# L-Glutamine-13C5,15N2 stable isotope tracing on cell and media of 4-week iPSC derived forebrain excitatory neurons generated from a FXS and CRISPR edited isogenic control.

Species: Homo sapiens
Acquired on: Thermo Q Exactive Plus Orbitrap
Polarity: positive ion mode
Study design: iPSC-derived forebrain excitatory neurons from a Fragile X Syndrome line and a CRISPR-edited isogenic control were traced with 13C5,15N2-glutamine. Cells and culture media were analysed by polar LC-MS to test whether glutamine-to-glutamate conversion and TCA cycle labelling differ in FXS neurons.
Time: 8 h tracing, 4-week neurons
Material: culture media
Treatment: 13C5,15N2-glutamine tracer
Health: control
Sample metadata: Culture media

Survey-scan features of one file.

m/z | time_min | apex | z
206.025 | 0.10 | 4.3e5 | -
160.901 | 0.10 | 9.6e4 | -
94.046 | 0.15 | 3.0e4 | -
252.025 | 0.22 | 2.8e4 | -
256.059 | 0.22 | 2.4e4 | -
144.982 | 0.24 | 5.3e5 | 1
280.163 | 0.24 | 4.0e4 | -
194.129 | 0.24 | 2.9e4 | -
177.102 | 0.24 | 2.5e4 | -
319.284 | 0.27 | 3.6e4 | -
103.132 | 0.27 | 2.6e4 | -
130.154 | 0.29 | 1.8e5 | -
136.048 | 0.29 | 3.3e4 | -
920.310 | 0.29 | 2.8e4 | -
314.269 | 0.29 | 2.5e4 | -
234.149 | 0.32 | 4.4e4 | -
421.174 | 0.32 | 3.8e4 | -
107.086 | 0.32 | 3.7e4 | -
198.185 | 0.32 | 2.7e4 | -
130.152 | 0.34 | 6.5e4 | -
130.169 | 0.34 | 5.2e4 | -
265.155 | 0.34 | 2.9e4 | -
174.149 | 0.34 | 2.8e4 | -
424.363 | 0.34 | 2.3e4 | -
118.087 | 0.37 | 6.2e5 | -
105.045 | 0.37 | 1.1e5 | -
130.166 | 0.37 | 7.2e4 | -
340.394 | 0.37 | 6.5e4 | -
209.129 | 0.37 | 4.5e4 | -
272.258 | 0.37 | 3.8e4 | -
146.926 | 0.37 | 3.3e4 | -
773.273 | 0.37 | 3.1e4 | -
96.056 | 0.37 | 3.1e4 | -
156.113 | 0.37 | 3.0e4 | -
194.093 | 0.37 | 3.0e4 | -
170.065 | 0.37 | 2.8e4 | -
232.181 | 0.39 | 4.1e4 | -
129.055 | 0.39 | 3.4e4 | -
138.128 | 0.39 | 2.9e4 | -
132.166 | 0.41 | 8.1e4 | -
161.082 | 0.41 | 3.7e4 | -
204.124 | 0.41 | 2.8e4 | -
277.095 | 0.41 | 2.8e4 | -
217.105 | 0.44 | 5.0e4 | -
185.129 | 0.44 | 3.6e4 | -
98.985 | 0.44 | 3.6e4 | -
157.170 | 0.46 | 1.4e5 | -
207.018 | 0.46 | 4.4e4 | -
223.181 | 0.46 | 4.0e4 | -
244.191 | 0.46 | 3.0e4 | -
105.111 | 0.49 | 2.0e5 | -
130.155 | 0.49 | 1.8e5 | -
130.098 | 0.49 | 4.3e4 | -
184.108 | 0.49 | 3.8e4 | -
103.132 | 0.49 | 3.7e4 | -
268.104 | 0.49 | 3.7e4 | -
111.067 | 0.49 | 3.0e4 | -
155.093 | 0.51 | 3.7e4 | -
158.165 | 0.51 | 3.6e4 | -
130.111 | 0.51 | 3.4e4 | -
225.123 | 0.51 | 3.4e4 | -
161.071 | 0.51 | 3.0e4 | -
354.285 | 0.51 | 2.8e4 | -
190.126 | 0.54 | 3.3e4 | -
125.108 | 0.56 | 2.3e5 | -
99.092 | 0.56 | 1.7e5 | -
105.045 | 0.58 | 1.1e5 | -
239.128 | 0.58 | 5.6e4 | -
254.175 | 0.58 | 4.4e4 | -
113.091 | 0.58 | 3.5e4 | -
127.062 | 0.58 | 3.5e4 | -
227.139 | 0.58 | 3.2e4 | -
237.170 | 0.58 | 2.7e4 | -
151.087 | 0.61 | 9.3e4 | -
145.076 | 0.61 | 4.4e4 | -
154.061 | 0.61 | 4.3e4 | -
174.149 | 0.61 | 3.7e4 | -
209.190 | 0.61 | 3.7e4 | -
252.025 | 0.61 | 3.6e4 | -
123.081 | 0.61 | 3.4e4 | -
135.081 | 0.61 | 3.3e4 | -
110.097 | 0.61 | 2.8e4 | -
192.175 | 0.61 | 2.7e4 | -
153.102 | 0.63 | 8.2e4 | -
152.107 | 0.63 | 5.0e4 | -
201.160 | 0.63 | 4.3e4 | -
200.128 | 0.63 | 4.1e4 | -
164.107 | 0.63 | 3.8e4 | -
196.108 | 0.63 | 3.4e4 | -
200.165 | 0.63 | 2.9e4 | -
155.154 | 0.66 | 1.5e5 | -
94.066 | 0.66 | 1.3e5 | -
123.092 | 0.66 | 9.9e4 | -
273.167 | 0.66 | 6.5e4 | -
207.124 | 0.66 | 5.2e4 | -
165.114 | 0.66 | 4.7e4 | -
121.076 | 0.66 | 4.6e4 | -
264.196 | 0.66 | 3.6e4 | -
265.155 | 0.66 | 3.2e4 | -
98.080 | 0.66 | 3.1e4 | -
149.108 | 0.66 | 3.0e4 | -
162.103 | 0.66 | 3.0e4 | -
115.087 | 0.68 | 2.0e5 | -
127.123 | 0.68 | 9.0e4 | -
213.233 | 0.68 | 6.6e4 | -
168.113 | 0.68 | 6.4e4 | -
186.087 | 0.68 | 4.3e4 | -
664.457 | 0.68 | 3.7e4 | -
291.243 | 0.68 | 3.5e4 | -
285.124 | 0.68 | 3.4e4 | -
176.082 | 0.68 | 2.7e4 | -
138.128 | 0.68 | 2.7e4 | -
118.087 | 0.70 | 6.1e5 | -
274.910 | 0.70 | 5.1e4 | -
377.229 | 0.70 | 4.1e4 | -
195.138 | 0.70 | 3.0e4 | -
332.185 | 0.73 | 3.4e4 | -
134.071 | 0.75 | 8.2e4 | -
205.086 | 0.75 | 4.1e4 | -
209.154 | 0.75 | 3.4e4 | -
224.165 | 0.75 | 3.0e4 | -
226.123 | 0.75 | 2.8e4 | -
337.296 | 0.78 | 7.0e4 | -
168.946 | 0.78 | 7.0e4 | -
151.112 | 0.78 | 4.1e4 | -
130.050 | 0.78 | 2.5e4 | -
125.038 | 0.80 | 3.1e4 | -
115.076 | 0.80 | 3.0e4 | -
198.088 | 0.80 | 2.8e4 | -
283.165 | 0.80 | 2.8e4 | -
314.269 | 0.80 | 2.7e4 | -
95.025 | 0.83 | 3.7e4 | -
392.288 | 0.83 | 3.7e4 | -
850.783 | 0.83 | 3.4e4 | -
113.091 | 0.83 | 3.3e4 | -
204.124 | 0.83 | 3.3e4 | -
180.113 | 0.85 | 4.8e4 | -
132.121 | 0.85 | 4.0e4 | -
173.092 | 0.85 | 3.7e4 | -
277.180 | 0.85 | 3.4e4 | -
150.055 | 0.85 | 3.4e4 | -
146.926 | 0.85 | 3.3e4 | -
119.061 | 0.85 | 3.2e4 | -
194.129 | 0.85 | 3.2e4 | -
107.061 | 0.87 | 2.2e5 | -
132.077 | 0.87 | 4.8e4 | -
194.154 | 0.87 | 3.4e4 | -
228.146 | 0.87 | 3.4e4 | -
370.234 | 0.87 | 3.3e4 | -
145.076 | 0.87 | 3.3e4 | -
97.065 | 0.87 | 2.8e4 | -
177.102 | 0.87 | 2.7e4 | -
876.799 | 0.90 | 3.7e4 | -
239.212 | 0.90 | 3.7e4 | -
161.071 | 0.90 | 2.9e4 | -
183.088 | 0.92 | 4.2e4 | -
250.892 | 0.92 | 4.2e4 | -
272.258 | 0.92 | 3.7e4 | -
171.077 | 0.92 | 3.1e4 | -
336.311 | 0.92 | 3.0e4 | -
214.253 | 0.95 | 3.2e4 | -
124.112 | 0.97 | 3.4e4 | -
134.118 | 1.00 | 3.5e4 | -
211.144 | 1.00 | 2.7e4 | -
145.986 | 1.00 | 2.4e4 | -
156.991 | 1.02 | 3.1e4 | -
210.197 | 1.05 | 6.6e4 | -
183.102 | 1.05 | 4.5e4 | -
256.263 | 1.05 | 3.6e4 | -
164.107 | 1.05 | 3.1e4 | -
280.163 | 1.07 | 4.3e4 | -
253.191 | 1.07 | 3.6e4 | -
209.154 | 1.07 | 3.5e4 | -
848.768 | 1.07 | 3.5e4 | -
424.363 | 1.07 | 3.2e4 | -
203.184 | 1.07 | 3.0e4 | -
282.054 | 1.07 | 3.0e4 | -
126.078 | 1.07 | 2.9e4 | -
847.292 | 1.07 | 2.9e4 | -
197.092 | 1.07 | 2.8e4 | -
110.072 | 1.09 | 3.4e5 | -
85.077 | 1.09 | 2.3e5 | -
136.087 | 1.09 | 2.2e5 | -
101.071 | 1.09 | 2.2e5 | -
162.103 | 1.09 | 3.8e4 | -
89.060 | 1.09 | 3.7e4 | -
85.040 | 1.09 | 3.3e4 | -
187.098 | 1.09 | 3.2e4 | -
199.217 | 1.12 | 2.3e5 | 1
141.102 | 1.12 | 7.1e4 | -
138.103 | 1.12 | 6.7e4 | -
122.060 | 1.12 | 3.8e4 | -
103.132 | 1.12 | 3.6e4 | -
628.194 | 1.12 | 3.2e4 | -
268.104 | 1.12 | 2.9e4 | -
296.258 | 1.12 | 2.9e4 | -
120.102 | 1.14 | 9.8e4 | -
128.144 | 1.14 | 6.1e4 | -
167.107 | 1.14 | 4.3e4 | -
166.123 | 1.14 | 3.6e4 | -
